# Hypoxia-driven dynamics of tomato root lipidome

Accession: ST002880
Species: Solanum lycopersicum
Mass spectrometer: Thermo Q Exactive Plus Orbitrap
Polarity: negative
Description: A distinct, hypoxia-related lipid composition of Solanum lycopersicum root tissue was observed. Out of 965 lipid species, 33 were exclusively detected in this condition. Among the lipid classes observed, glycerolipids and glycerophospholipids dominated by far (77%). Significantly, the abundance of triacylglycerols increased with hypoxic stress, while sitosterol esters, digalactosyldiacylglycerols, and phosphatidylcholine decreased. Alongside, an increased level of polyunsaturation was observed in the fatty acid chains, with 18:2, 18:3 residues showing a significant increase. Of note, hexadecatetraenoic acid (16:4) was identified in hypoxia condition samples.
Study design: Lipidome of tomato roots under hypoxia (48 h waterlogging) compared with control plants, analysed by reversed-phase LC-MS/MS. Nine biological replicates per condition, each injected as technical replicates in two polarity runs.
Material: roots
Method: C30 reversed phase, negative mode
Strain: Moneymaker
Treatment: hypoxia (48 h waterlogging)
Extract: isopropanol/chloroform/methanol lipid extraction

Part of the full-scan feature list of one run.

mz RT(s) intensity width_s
162.0187 1802 1.5e5 941
225.0612 1802 6.2e4 306
216.8481 1804 1.3e5 134
439.4158 1804 1.2e5 155
325.1846 1804 7.5e4 223
119.9457 1804 6.8e4 274
579.5724 1804 5.6e4 49
593.5880 1804 5.6e4 55
208.0611 1804 5.5e4 196
481.4629 1805 1.4e5 126
425.4003 1805 1.0e5 162
112.9975 1805 6.9e4 6
112.9452 1807 2.1e5 31
453.4317 1807 1.2e5 170
495.4787 1807 1.1e5 110
213.8466 1809 1.6e5 125
138.0185 1810 4.8e5 345
196.8539 1812 7.8e4 146
371.2244 1813 4.5e5 577
112.9802 1813 2.5e5 47
537.5254 1813 7.8e4 89
132.9222 1820 6.5e5 16
121.0282 1820 2.9e5 131
416.2277 1820 2.0e5 308
178.8582 1820 1.6e5 137
176.9125 1820 9.4e4 8
112.9970 1820 6.4e4 39
565.5567 1822 6.5e4 99
369.2430 1822 6.0e4 26
295.1818 1823 1.0e5 272
411.3845 1823 5.7e4 136
162.8381 1825 2.2e5 137
165.0184 1826 1.2e5 327
215.0093 1826 9.3e4 744
233.1656 1826 7.5e4 115
519.1725 1826 5.5e4 87
359.1899 1828 3.5e5 574
422.1856 1828 9.5e4 44
299.9192 1830 6.3e5 450
395.1663 1830 1.2e5 155
361.1870 1830 1.2e5 348
222.0439 1830 5.7e4 134
467.4471 1831 1.3e5 146
132.9222 1833 6.2e5 27
176.9124 1833 2.1e5 6
158.8919 1834 6.3e4 21
193.8149 1836 3.2e5 124
459.2909 1836 7.8e4 206
179.8396 1838 6.6e5 168
241.7578 1838 7.3e4 115
164.8352 1839 7.9e4 120
112.9974 1839 7.2e4 26
397.1632 1841 8.6e4 112
372.2268 1841 7.1e4 311
386.2086 1843 8.5e4 175
163.1117 1843 8.4e4 385
313.9715 1843 6.8e4 186
201.8015 1844 6.6e5 121
198.8078 1844 1.5e5 120
203.7986 1847 6.4e4 52
160.8410 1849 2.4e5 128
176.9125 1849 1.5e5 8
300.9194 1849 8.7e4 309
427.2854 1849 6.8e4 261
196.8107 1851 1.3e5 120
200.8049 1852 8.2e4 97
319.8173 1852 5.5e4 60
112.9803 1854 2.6e5 32
112.9976 1854 8.0e4 10
158.8921 1854 6.6e4 15
259.8538 1855 5.9e4 82
218.8168 1857 3.1e5 160
183.8338 1859 2.3e5 118
239.0671 1859 1.2e5 642
151.0390 1859 7.6e4 324
384.2628 1860 3.4e5 621
112.9456 1862 2.3e5 6
222.8108 1864 1.1e5 128
220.8139 1865 2.8e5 170
367.9067 1865 2.4e5 262
277.8213 1865 1.8e5 139
166.0500 1867 7.6e4 617
132.9222 1868 5.6e5 15
275.8242 1870 5.2e5 142
112.9804 1870 3.1e5 44
341.2399 1870 1.8e5 405
167.9740 1870 9.2e4 704
124.9901 1872 1.5e5 634
257.8568 1872 9.5e4 141
208.1419 1872 6.2e4 95
180.0658 1875 5.5e4 321
158.8921 1877 7.2e4 18
125.0231 1877 6.1e4 244
211.8458 1878 7.0e4 58
112.9803 1880 2.9e5 23
112.9969 1881 8.4e4 47
113.0229 1883 3.3e5 11
583.5299 1886 1.2e5 475
138.0185 1888 4.9e5 412
100.9322 1888 4.8e5 99
112.9803 1888 2.8e5 32
112.9451 1888 2.4e5 65
527.8738 1888 9.6e4 154
145.0397 1889 7.3e4 147
193.0864 1891 5.7e4 92
132.9222 1893 5.7e5 42
112.9459 1893 2.5e5 18
407.1689 1894 2.6e5 478
242.0822 1894 9.1e4 559
112.9977 1894 6.9e4 26
113.0229 1896 3.4e5 24
271.2281 1896 7.1e4 428
273.8274 1897 5.5e5 163
194.0816 1899 4.0e5 756
112.9804 1909 2.8e5 32
499.4355 1909 1.5e5 468
119.1065 1910 1.3e5 639
612.5638 1910 5.8e4 102
112.9444 1914 2.2e5 11
459.8865 1914 7.0e4 251
183.0655 1914 6.2e4 361
157.0496 1915 1.4e5 1374
212.8454 1917 6.3e4 55
112.9803 1919 3.1e5 32
239.1287 1919 9.5e4 596
232.9864 1920 1.9e5 588
528.4699 1920 9.6e4 459
132.9222 1925 4.9e5 6
513.4511 1927 6.2e4 369
658.3360 1928 6.7e4 32
176.9124 1931 1.0e5 8
113.0231 1940 3.7e5 28
112.9805 1941 3.0e5 28
190.9998 1943 7.3e4 276
132.9222 1944 5.1e5 21
158.8921 1946 9.4e4 60
113.0241 1948 1.7e5 6
485.4198 1948 6.3e4 350
368.9617 1951 7.7e4 334
639.5924 1951 7.5e4 117
112.9974 1953 7.7e4 34
555.4982 1954 1.7e5 554
112.9803 1956 3.0e5 32
112.9455 1956 2.7e5 19
353.2124 1957 3.1e5 653
656.3389 1957 6.8e4 78
152.0343 1959 1.9e5 650
360.1934 1959 9.2e4 442
132.9222 1961 5.0e5 49
113.0229 1961 3.5e5 8
112.9729 1961 7.4e4 28
584.5326 1962 6.6e4 455
112.0027 1962 6.3e4 135
158.8921 1964 9.2e4 28
113.0236 1966 2.9e5 6
611.5614 1966 9.0e4 514
112.9802 1967 3.1e5 42
112.9444 1970 2.3e5 8
113.0227 1972 3.2e5 10
207.8362 1977 1.8e5 433
113.0238 1980 3.1e5 10
112.9452 1987 2.9e5 26
227.9815 1987 1.7e5 608
158.8921 1987 9.0e4 10
113.0229 1993 3.6e5 26
112.9974 1998 7.8e4 32
100.9322 2000 4.3e5 91
113.0241 2000 2.2e5 23
211.0972 2000 5.9e4 42
112.9805 2003 3.6e5 50
345.9092 2008 5.9e4 102
158.8921 2009 9.7e4 15
112.9454 2013 2.9e5 18
212.8453 2014 6.2e4 52
225.8970 2014 6.2e4 167
112.9461 2021 2.8e5 15
408.1723 2021 6.4e4 314
112.9808 2022 3.3e5 8
139.0058 2022 8.6e4 188
235.8555 2024 5.7e4 32
132.9222 2027 4.9e5 68
205.8391 2027 1.8e5 438
113.0229 2030 3.6e5 32
112.9803 2030 3.0e5 37
413.8966 2034 1.0e5 450
329.0328 2042 5.9e4 8
112.9802 2051 3.3e5 36
112.9805 2053 3.2e5 36
158.8921 2056 9.6e4 18
112.9973 2056 7.7e4 23
100.9322 2060 3.8e5 6
527.4667 2064 2.2e5 517
112.9445 2066 2.5e5 19
132.9222 2071 4.8e5 13
250.9646 2071 8.6e4 373
354.2158 2071 8.5e4 588
113.0230 2081 3.6e5 18
158.8921 2082 1.0e5 15
112.9804 2084 3.4e5 31
137.0345 2084 6.1e4 102
